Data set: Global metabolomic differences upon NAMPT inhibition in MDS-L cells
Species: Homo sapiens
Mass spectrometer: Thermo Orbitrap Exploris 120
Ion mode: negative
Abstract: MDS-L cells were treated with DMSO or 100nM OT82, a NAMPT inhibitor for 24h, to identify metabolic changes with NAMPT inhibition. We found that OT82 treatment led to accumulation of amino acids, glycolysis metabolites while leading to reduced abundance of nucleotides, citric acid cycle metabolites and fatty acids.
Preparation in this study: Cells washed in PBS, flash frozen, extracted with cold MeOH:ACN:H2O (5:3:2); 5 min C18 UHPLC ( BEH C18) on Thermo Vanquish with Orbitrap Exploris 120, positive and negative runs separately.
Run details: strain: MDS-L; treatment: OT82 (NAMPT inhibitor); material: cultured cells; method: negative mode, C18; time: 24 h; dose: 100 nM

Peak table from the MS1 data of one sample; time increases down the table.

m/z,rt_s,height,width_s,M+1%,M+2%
345.119,225,6.1e4,3,-,-
812.545,225,6.1e4,3,-,-
834.527,225,6.1e4,3,-,-
261.134,225,6.0e4,3,-,-
299.114,225,6.0e4,3,-,-
135.045,225,5.9e4,2,-,-
453.271,225,5.8e4,3,-,-
277.129,225,5.7e4,2,-,-
213.041,225,5.3e4,3,-,-
833.518,225,5.2e4,3,-,-
389.182,225,5.2e4,4,-,-
347.171,225,5.1e4,4,-,-
302.981,225,5.1e4,3,-,-
611.384,225,4.9e4,4,-,-
83.050,225,4.9e4,8,-,-
343.140,225,4.7e4,6,-,-
317.088,225,4.6e4,4,-,-
126.905,225,4.2e4,5,-,-
343.177,225,3.7e4,3,-,-
141.056,225,3.2e4,4,-,-
788.545,225,3.1e5,3,48,12
766.539,225,2.6e5,3,44,-
185.043,225,2.4e5,3,-,-
185.082,225,2.0e5,4,-,-
229.072,225,2.0e5,3,-,-
210.038,225,1.9e5,1,-,-
189.077,225,1.8e5,3,-,-
516.391,225,1.7e5,4,24,-
243.124,225,1.6e5,3,-,-
116.035,225,1.5e5,2,-,-
73.030,225,1.4e5,3,-,-
271.119,225,1.4e5,3,-,-
240.077,225,1.2e5,5,-,-
257.139,225,1.1e5,3,-,-
331.140,225,9.9e4,4,-,-
835.534,225,9.3e4,2,56,-
819.496,225,9.2e4,2,47,-
345.028,225,9.1e4,5,-,-
232.925,225,8.3e4,4,-,-
760.513,225,8.2e4,3,49,-
132.030,225,7.7e4,3,-,-
207.106,225,7.4e4,4,-,-
348.203,225,7.2e4,4,-,-
883.534,225,7.1e4,3,-,-
359.171,225,7.1e4,3,-,-
114.020,225,7.0e4,7,-,-
333.156,225,7.0e4,2,-,-
213.113,225,6.9e4,3,-,-
459.045,225,6.9e4,2,-,-
301.166,225,6.9e4,2,-,-
136.991,225,6.8e4,4,-,-
275.150,225,6.7e4,4,-,-
170.046,225,6.7e4,2,-,-
169.051,225,6.4e4,5,-,-
315.109,225,5.9e4,4,-,-
327.145,225,4.8e4,2,-,-
313.165,225,3.4e4,2,-,-
167.837,226,1.6e5,1,-,-
341.109,226,1.6e5,2,-,-
701.594,226,1.4e5,4,67,-
449.294,226,1.3e5,2,-,-
617.482,226,1.1e5,3,57,-
401.130,226,9.2e4,2,-,-
161.936,226,9.2e4,3,-,-
377.086,226,9.1e4,2,-,-
134.047,226,9.1e4,5,-,-
345.155,226,8.8e4,4,-,-
317.161,226,8.1e4,4,-,-
810.529,226,7.6e4,4,-,-
774.545,226,7.5e4,2,-,-
315.181,226,6.8e4,4,-,-
738.508,226,6.5e4,4,-,-
211.098,226,6.3e4,3,-,-
299.150,226,6.3e4,4,-,-
468.289,226,5.6e4,4,-,-
171.048,226,5.6e4,3,-,-
383.317,226,5.4e4,2,-,-
130.957,226,5.1e4,6,-,-
303.145,226,5.0e4,5,-,-
233.067,226,4.8e4,4,-,-
283.119,226,4.2e4,1,-,-
156.001,226,4.2e4,15,-,-
500.278,226,2.9e5,2,26,-
720.497,226,1.6e5,3,49,-
217.108,226,1.3e5,3,-,-
746.513,226,1.1e5,3,49,-
450.359,226,1.0e5,3,-,-
716.524,226,8.3e4,4,47,-
245.139,226,8.3e4,3,-,-
259.155,226,7.2e4,4,-,-
687.578,226,6.0e4,1,-,-
579.357,226,5.6e4,2,-,-
814.561,226,4.9e4,2,-,-
417.322,226,4.8e4,2,-,-
366.217,226,4.7e4,2,-,-
748.529,226,3.2e5,3,52,-
464.375,226,2.2e5,2,27,-
714.508,226,5.1e4,3,-,-
840.576,226,2.0e5,3,57,-
816.576,226,1.6e5,3,43,-
764.523,226,1.4e5,3,46,-
750.545,226,1.3e5,3,49,-
742.540,226,1.1e5,4,-,-
866.592,226,8.8e4,3,52,-
838.561,226,7.4e4,2,-,-
167.033,226,7.1e4,1,-,-
852.575,226,3.5e4,2,-,-
582.378,226,3.4e4,2,-,-
776.561,226,3.0e4,2,-,-
818.592,227,2.0e5,3,56,-
792.576,227,1.8e5,3,42,-
75.009,227,1.4e5,5,-,-
208.935,227,1.2e5,2,-,-
868.607,227,7.6e4,3,57,-
804.576,227,6.8e4,2,-,-
733.550,227,6.5e4,3,-,-
762.529,227,6.5e4,2,-,-
826.560,227,5.9e4,2,-,-
461.375,227,5.7e4,2,-,-
802.560,227,5.5e4,2,-,-
210.931,227,5.5e4,2,-,-
744.566,227,5.2e4,3,-,-
759.566,227,5.1e4,2,-,-
649.553,227,5.0e4,3,-,-
844.608,227,5.0e4,2,65,-
778.560,227,4.6e4,2,-,-
738.540,227,3.3e4,1,-,-
747.566,227,2.9e5,3,38,11
171.028,227,1.7e5,2,-,-
201.113,227,1.4e5,4,-,-
119.035,227,8.7e4,12,-,-
122.025,227,5.0e4,2,-,-
227.055,227,4.9e4,5,-,-
111.020,227,3.9e4,6,-,-
871.691,227,3.9e4,2,-,-
158.909,227,2.7e4,2,-,-
146.966,227,3.6e5,2,-,-
180.957,227,3.5e5,2,-,-
223.020,227,2.9e5,2,-,-
156.991,227,2.8e5,2,-,-
174.002,227,2.3e5,1,-,-
156.912,227,2.2e5,2,-,-
188.018,227,2.0e5,1,-,-
305.023,227,1.8e5,2,-,-
155.874,227,1.6e5,3,-,-
291.007,227,1.6e5,1,-,-
182.955,227,1.4e5,2,-,-
201.026,227,1.4e5,1,-,-
164.929,227,1.2e5,2,-,-
138.860,227,1.2e5,2,-,-
98.907,227,1.2e5,2,-,-
177.968,227,1.1e5,1,-,-
209.004,227,1.0e5,2,-,-
215.129,227,9.7e4,2,-,-
316.979,227,9.5e4,1,-,-
112.923,227,8.8e4,2,-,-
220.960,227,8.8e4,1,-,-
230.028,227,8.7e4,1,-,-
217.960,227,8.5e4,2,-,-
287.994,227,7.2e4,2,-,-
157.873,227,7.1e4,2,-,-
238.969,227,7.0e4,1,-,-
271.940,227,6.7e4,2,-,-
373.010,227,6.7e4,2,-,-
157.012,227,6.2e4,2,-,-
142.975,227,5.7e4,1,-,-
358.995,227,5.1e4,1,-,-
100.905,227,4.6e4,1,-,-
159.103,227,4.6e4,4,-,-
179.919,227,3.1e4,1,-,-
171.947,227,3.0e4,1,-,-
269.889,228,2.6e5,1,-,-
271.888,228,2.5e5,1,-,-
227.794,228,2.2e5,1,-,-
217.003,228,2.0e5,4,-,-
187.840,228,1.6e5,1,-,-
157.087,228,1.3e5,6,-,-
149.061,228,1.2e5,4,-,-
189.838,228,1.2e5,1,-,-
136.967,228,1.1e5,2,-,-
317.977,228,9.5e4,2,-,-
158.911,228,7.9e4,1,-,-
218.958,228,7.2e4,1,-,-
225.113,228,6.8e4,2,-,-
146.908,228,6.3e4,2,-,-
201.855,228,6.1e4,1,-,-
202.987,228,5.9e4,2,-,-
122.951,228,4.9e4,1,-,-
85.004,228,4.4e4,5,-,-
149.945,228,3.3e5,2,-,-
272.883,228,2.9e5,1,26,-
216.830,228,2.4e5,1,-,-
127.897,228,2.4e5,2,-,-
265.148,228,1.8e5,2,-,-
185.118,228,1.8e5,1,-,-
197.901,228,1.6e5,2,-,-
243.160,228,1.4e5,2,-,-
336.776,228,1.3e5,1,-,-
173.118,228,1.2e5,2,-,-
297.153,228,9.6e4,2,-,-
187.134,228,8.4e4,2,-,-
229.145,228,7.7e4,5,-,-
130.087,228,5.3e4,5,-,-
218.828,228,5.3e4,1,-,-
526.294,228,4.8e4,3,-,-
254.872,228,3.7e4,1,-,-
347.003,228,3.6e4,1,-,-
178.874,228,3.5e4,1,-,-
238.877,228,3.7e5,1,-,-
242.176,228,3.2e5,2,16,-
311.169,228,3.1e5,1,18,-
125.899,228,3.0e5,3,-,-
238.913,228,2.4e5,2,-,-
162.931,228,2.4e5,1,-,-
103.957,228,2.3e5,2,-,-
277.874,228,2.2e5,1,-,-
118.927,228,2.1e5,9,-,-
354.852,228,1.3e5,1,-,-
352.856,228,1.2e5,1,-,-
174.954,228,1.1e5,2,-,-
89.941,228,1.1e5,2,-,-
278.871,228,1.1e5,1,-,-
105.955,228,9.1e4,2,-,-
356.848,228,8.6e4,1,-,-
227.129,228,8.3e4,2,-,-
240.876,228,7.5e4,1,-,-
199.134,228,7.0e4,2,-,-
429.333,228,6.8e4,2,-,-
309.174,228,6.2e4,1,-,-
239.912,228,6.0e4,1,-,-
215.165,228,5.5e4,2,-,-
343.213,228,5.2e4,1,-,-
241.145,228,4.0e4,2,-,-
501.665,228,3.8e4,1,-,-
148.907,228,3.8e4,1,-,-
252.874,228,3.3e4,2,-,-
98.972,228,3.7e5,2,-,-
213.150,228,3.2e5,1,-,-
172.958,228,2.2e5,17,-,-
325.184,228,1.7e5,1,19,-
203.869,228,1.5e5,2,-,-
236.916,228,1.1e5,1,-,-
103.004,228,1.1e5,6,-,-
165.019,228,1.0e5,8,-,-
178.945,228,1.0e5,2,-,-
285.207,228,9.1e4,1,-,-
122.970,228,8.9e4,1,-,-
240.908,228,8.5e4,1,-,-
200.945,228,7.6e4,2,-,-
91.939,228,5.3e4,2,-,-
271.191,228,5.0e4,2,-,-
254.961,228,4.6e4,1,-,-
129.092,228,4.5e4,2,-,-
353.200,228,4.3e4,1,-,-
142.979,228,3.4e4,2,-,-
176.949,229,2.3e5,2,-,-
96.976,229,2.0e5,2,-,-
205.867,229,1.2e5,2,-,-
156.997,229,1.1e5,2,-,-
316.890,229,8.5e4,21,-,-
163.941,229,7.5e4,2,-,-
227.165,229,6.8e4,1,-,-
154.947,229,6.8e4,8,-,-
219.864,229,6.2e4,2,-,-
158.993,229,4.3e4,2,-,-
165.940,229,4.2e4,2,-,-
173.009,229,3.7e4,16,-,-
215.056,229,3.6e4,6,-,-
207.865,229,3.4e4,2,-,-
164.072,229,3.0e4,4,-,-
287.187,229,2.7e4,1,-,-
133.014,229,1.2e5,21,-,-
143.108,229,8.3e4,4,-,-
313.239,229,7.6e4,2,-,-
147.030,229,6.8e4,10,-,-
346.056,229,5.8e4,5,-,-
243.197,229,5.6e4,1,-,-
283.191,229,3.9e4,1,-,-
840.385,229,3.4e4,2,-,-
136.991,229,3.4e4,9,-,-
245.067,229,3.1e4,5,-,-
118.942,229,3.1e4,4,-,-
116.934,229,3.1e5,4,-,-
157.123,229,3.0e5,1,-,-
327.254,229,7.8e4,2,-,-
241.181,229,7.1e4,1,-,-
339.200,229,4.1e4,3,-,-
202.903,229,3.1e4,2,-,-
300.098,229,2.8e4,9,-,-
931.766,229,4.5e4,2,-,-
933.928,229,4.3e4,1,-,-
426.022,229,3.4e4,11,-,-
205.072,229,3.1e4,5,-,-
171.139,230,3.4e5,1,-,-
132.929,230,3.1e5,3,-,-
240.871,230,1.7e5,6,-,-
238.870,230,1.3e5,8,-,-
159.894,230,1.2e5,11,-,-
255.197,230,1.1e5,1,-,-
242.873,230,6.8e4,7,-,-
236.870,230,6.4e4,5,-,-
173.958,230,2.7e4,6,-,-
162.893,230,2.0e5,8,-,-
160.893,230,1.4e5,7,-,-
237.871,230,1.1e5,6,-,-
234.872,230,1.0e5,7,-,-
340.796,230,8.6e4,19,-,-
239.871,230,7.4e4,4,-,-
585.364,230,4.3e4,1,-,-
271.228,230,1.2e5,3,-,-
338.795,230,7.3e4,18,-,-
299.044,230,6.1e4,11,-,-
334.798,230,5.2e4,18,-,-
339.796,230,4.8e4,7,-,-
342.798,230,3.8e4,17,-,-
269.212,231,1.8e5,3,19,-
185.155,231,8.1e4,2,-,-
383.317,231,3.5e4,2,-,-
337.797,231,6.5e4,17,-,-
763.561,231,4.8e4,5,-,-
336.796,231,3.9e4,7,-,-
339.003,231,5.6e4,12,-,-
364.961,231,4.8e4,7,-,-
258.913,231,3.8e4,15,-,-
140.012,232,3.2e4,4,-,-
244.095,232,4.5e4,2,-,-
238.901,232,3.5e4,15,-,-
411.348,232,3.2e4,1,-,-
136.892,232,3.8e5,15,-,-
135.895,232,1.5e5,9,-,-
199.170,232,1.4e5,2,13,-
260.976,232,9.7e4,13,-,-
132.900,232,6.1e4,11,-,-
143.916,232,3.2e4,8,-,-
176.895,232,6.8e4,12,-,-
260.892,232,5.5e4,11,-,-
204.971,232,4.3e4,4,-,-
401.302,232,3.2e4,7,-,-
178.973,233,2.1e5,19,-,-
282.958,233,1.2e5,10,-,-
298.932,233,8.5e4,19,-,-
297.244,233,6.4e4,8,-,-
137.892,233,5.5e4,8,-,-
227.202,233,7.5e4,17,-,-
177.903,233,3.9e4,7,-,-
299.259,233,3.5e4,6,-,-
336.878,233,3.2e4,15,-,-
178.884,233,3.1e4,10,-,-
213.186,234,5.2e4,5,-,-
118.952,234,3.5e4,27,-,-
78.959,234,3.6e5,5,-,-
436.813,234,4.4e4,15,-,-
192.911,234,2.2e5,14,-,-
216.928,234,2.1e5,15,-,-
273.883,234,9.7e4,12,-,-
380.935,234,3.2e4,9,-,-
314.896,234,2.6e4,13,-,-
336.887,234,1.1e5,14,-,-
88.988,234,9.2e4,16,-,-
356.846,234,4.4e4,22,-,-
136.962,234,4.0e4,25,-,-
78.959,235,3.8e5,4,-,-
434.864,235,4.4e4,12,-,-
342.895,235,4.1e4,11,-,-
456.846,235,5.2e4,12,-,-
358.869,235,5.0e4,16,-,-
318.891,235,3.5e4,22,-,-
396.854,235,2.7e4,9,-,-
198.918,235,9.1e4,17,-,-
320.914,235,4.4e4,10,-,-
478.828,235,3.7e4,7,-,-
440.872,235,2.6e4,15,-,-
176.936,236,1.1e5,16,-,-
274.887,236,4.7e4,17,-,-
340.872,236,2.9e4,18,-,-
350.860,236,3.6e4,13,-,-
161.100,236,7.0e4,13,-,-
200.955,236,5.0e4,35,-,-
338.836,236,4.7e4,17,-,-
316.854,237,1.1e5,17,-,-
318.802,237,4.6e4,21,-,-
174.947,237,2.0e5,19,-,-
314.905,237,9.3e4,14,-,-
274.872,237,6.8e4,13,-,-
412.882,237,2.8e4,10,-,-
98.025,238,1.0e5,11,-,-
76.970,238,4.3e4,26,-,-
191.020,238,4.0e4,18,-,-
297.820,238,2.7e4,14,-,-
414.831,238,2.6e4,13,-,-
236.887,238,1.0e5,23,-,-
78.959,239,3.2e5,2,-,-
214.859,239,1.2e5,16,-,-
217.854,239,2.5e5,16,-,-
296.820,239,9.9e4,13,-,-
292.837,239,7.4e4,11,-,-
218.852,239,7.1e4,14,-,-
197.895,239,8.3e4,15,-,-
82.954,240,3.7e4,17,-,-
156.925,240,2.7e4,14,-,-
